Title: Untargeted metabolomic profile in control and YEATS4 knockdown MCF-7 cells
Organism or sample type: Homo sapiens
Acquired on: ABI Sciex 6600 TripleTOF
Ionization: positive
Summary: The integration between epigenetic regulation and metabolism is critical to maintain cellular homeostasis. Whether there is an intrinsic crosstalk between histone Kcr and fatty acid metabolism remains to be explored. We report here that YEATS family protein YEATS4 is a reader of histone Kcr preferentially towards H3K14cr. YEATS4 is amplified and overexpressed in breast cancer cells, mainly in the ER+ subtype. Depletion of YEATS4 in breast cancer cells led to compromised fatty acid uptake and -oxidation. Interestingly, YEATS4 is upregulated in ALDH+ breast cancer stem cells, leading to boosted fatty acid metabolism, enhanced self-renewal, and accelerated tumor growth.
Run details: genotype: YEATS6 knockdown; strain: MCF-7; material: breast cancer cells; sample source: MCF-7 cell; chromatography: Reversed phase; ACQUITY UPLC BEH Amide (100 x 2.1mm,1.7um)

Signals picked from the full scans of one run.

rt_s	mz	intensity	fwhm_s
367	113.074	2.4e4	5
367	226.092	1.8e4	5
368	176.108	8.5e4	4
368	477.187	2.3e4	3
368	70.067	1.7e4	4
368	198.091	6.6e4	3
369	147.081	9.9e4	17
371	216.072	4.5e5	3
371	238.055	1.5e5	3
371	431.138	1.4e5	3
371	134.049	2.9e4	3
371	453.119	2.8e4	3
371	195.010	2.3e4	3
371	254.028	1.6e4	3
372	375.213	1.9e4	3
373	156.083	3.2e5	9
374	148.066	9.9e5	3
374	130.055	8.2e5	5
374	84.047	4.9e5	4
374	110.075	2.2e5	8
374	102.058	1.1e5	3
374	786.201	1.8e4	4
375	198.092	3.5e4	3
375	290.146	3.4e4	4
375	721.393	2.2e4	4
377	170.098	2.8e4	35
378	308.104	4.2e6	4
378	179.055	2.7e5	4
378	330.087	2.3e5	6
378	346.061	5.0e4	6
378	162.027	3.9e4	3
378	666.162	2.7e4	5
378	615.200	1.9e4	4
379	233.068	5.9e4	4
379	134.049	5.3e4	4
379	306.087	1.7e4	6
379	88.042	1.7e4	4
379	116.038	1.8e4	4
379	417.227	1.8e4	2
380	405.226	1.9e4	3
381	365.120	5.8e4	4
381	381.094	1.7e4	3
383	384.130	2.8e4	3
384	242.088	3.4e4	3
384	361.198	2.3e5	3
384	417.287	2.0e4	3
386	401.230	5.3e4	4
391	377.229	3.4e4	4
392	429.173	3.6e4	4
392	245.124	4.3e5	3
393	391.210	2.5e4	4
395	306.088	2.2e4	25
395	331.124	1.8e4	4
395	458.254	1.6e4	4
396	447.239	3.2e4	3
398	231.106	7.1e4	4
398	227.122	3.3e4	4
398	333.191	2.3e4	4
399	213.131	2.0e4	6
403	229.128	3.2e5	4
403	231.106	4.3e4	4
403	177.038	1.7e4	13
403	293.111	3.1e5	2
403	473.140	7.4e4	3
404	426.065	6.9e4	3
405	348.085	2.3e6	8
405	565.162	8.9e4	3
405	136.066	7.1e4	13
405	430.248	1.7e4	5
406	276.129	2.5e4	3
406	955.194	4.1e4	4
407	608.116	8.3e5	4
407	204.095	5.0e5	4
407	138.060	3.9e5	3
407	186.083	2.9e5	5
407	168.071	1.3e5	3
407	405.025	1.3e5	3
407	407.183	9.8e4	4
407	422.053	6.9e4	3
407	1012.139	5.6e4	4
407	630.097	4.7e4	5
407	809.047	4.6e4	3
407	126.059	4.1e4	5
407	625.141	3.5e4	4
407	96.047	2.6e4	4
408	144.070	1.1e5	5
410	98.987	4.5e4	7
411	123.059	1.9e5	6
411	524.079	7.6e4	5
411	428.055	3.9e4	5
411	173.026	2.6e4	8
411	232.092	1.6e4	5
411	664.147	2.5e6	5
411	332.576	2.8e5	5
411	542.091	1.1e5	5
412	310.188	3.4e4	6
412	686.128	3.0e4	5
413	335.087	4.3e4	3
413	336.153	1.8e4	5
415	405.214	3.2e4	3
417	213.024	1.8e4	7
417	325.057	1.4e5	6
417	212.051	5.1e4	3
417	180.094	2.1e4	3
418	489.137	3.1e5	4
418	324.073	2.8e4	3
418	615.181	2.2e4	3
418	112.053	1.6e4	3
419	305.110	1.3e5	3
419	148.066	1.3e5	3
419	550.151	6.3e4	6
419	327.093	5.5e4	3
419	405.027	1.0e5	3
419	247.104	7.0e4	4
419	584.113	4.4e4	3
419	422.053	2.8e4	3
421	568.163	6.1e4	7
421	487.283	3.3e4	8
421	490.248	2.8e4	3
422	315.093	1.3e5	3
422	322.084	4.3e4	4
422	293.110	3.6e4	4
422	447.085	2.4e4	3
425	156.082	9.3e4	13
425	110.075	6.7e4	13
425	277.151	1.6e4	4
427	223.084	5.8e4	15
427	284.065	3.1e4	7
427	356.091	2.8e4	5
428	304.175	2.3e4	3
429	444.051	1.8e4	3
432	261.047	2.5e4	6
432	170.064	2.2e4	14
432	247.103	2.0e4	5
433	283.030	1.8e4	7
434	234.096	8.5e4	4
434	277.114	7.8e4	3
434	324.073	3.9e4	7
437	340.095	2.2e4	4
439	364.081	7.5e4	8
439	329.206	3.5e4	8
439	152.062	2.0e4	8
443	291.142	1.4e5	4
443	399.161	2.8e4	9
443	351.713	1.8e4	4
447	247.104	1.8e4	7
449	550.150	2.1e4	5
449	612.154	8.0e4	5
453	405.026	1.8e5	3
453	598.093	1.1e5	3
453	422.054	5.9e4	3
453	581.066	5.7e4	3
453	603.047	3.0e4	4
453	263.062	2.1e4	42
454	764.139	1.6e4	3
456	344.071	2.1e4	4
456	322.090	1.2e5	3
456	304.076	3.0e4	4
456	527.146	2.2e4	4
458	184.081	4.9e6	26
458	428.053	2.9e4	34
459	125.003	6.0e4	22
460	206.062	3.8e4	14
460	86.099	2.7e4	25
460	98.987	2.3e4	22
460	427.122	3.2e4	15
460	584.154	2.7e4	4
461	367.155	7.0e5	12
462	424.118	1.1e5	3
462	166.068	1.9e4	19
468	744.113	3.1e4	6
468	1054.028	1.7e4	6
469	464.099	3.5e4	4
470	613.187	1.4e6	3
470	307.096	3.3e5	4
470	635.165	3.0e4	6
470	484.136	3.0e4	4
470	796.258	2.0e4	4
470	203.157	3.7e4	9
473	955.533	2.2e4	3
473	955.784	2.7e4	3
473	955.662	2.5e4	3
473	849.584	1.6e4	2
474	234.096	4.9e4	4
474	123.059	2.3e4	8
475	611.586	2.7e4	3
475	1152.453	2.7e4	3
475	611.337	2.5e4	3
477	888.826	1.7e5	3
477	667.121	4.6e4	3
477	667.372	3.5e4	3
478	927.256	1.8e4	3
478	807.800	1.8e4	3
478	927.385	1.7e4	3
480	437.278	4.7e4	3
480	971.788	1.7e4	4
480	375.239	8.0e4	3
480	188.122	1.7e4	4
480	971.668	1.7e4	3
481	971.549	1.6e4	4
482	948.253	5.6e4	3
482	948.006	3.5e4	3
484	262.060	1.9e5	43
485	242.652	3.4e5	4
485	484.296	1.0e5	4
486	705.060	2.8e4	3
487	717.894	1.6e4	3
489	480.797	3.1e4	4
492	709.966	5.5e4	4
492	710.107	4.9e4	4
492	709.821	4.8e4	4
492	828.125	4.4e4	4
492	827.958	3.5e4	4
492	828.459	3.0e4	4
492	710.396	2.8e4	4
492	993.549	2.5e4	4
492	993.752	2.1e4	4
492	621.345	2.1e4	4
492	993.348	1.9e4	4
492	621.221	1.7e4	4
492	827.792	1.7e4	4
492	710.250	3.8e4	4
492	709.679	2.0e4	4
492	621.472	2.0e4	5
492	621.597	1.8e4	4
495	147.117	2.7e4	12
496	84.083	1.8e4	13
496	175.126	1.8e5	79
496	130.091	3.0e4	17
501	189.167	5.0e4	8
506	399.161	3.2e4	56
511	246.192	1.3e5	5
511	161.134	1.7e4	7
511	144.107	1.7e4	6
514	357.264	4.5e4	6
517	243.168	4.5e4	5
521	369.266	6.0e4	7
551	110.075	9.9e4	75
570	156.083	1.4e5	74
598	338.356	2.1e4	18
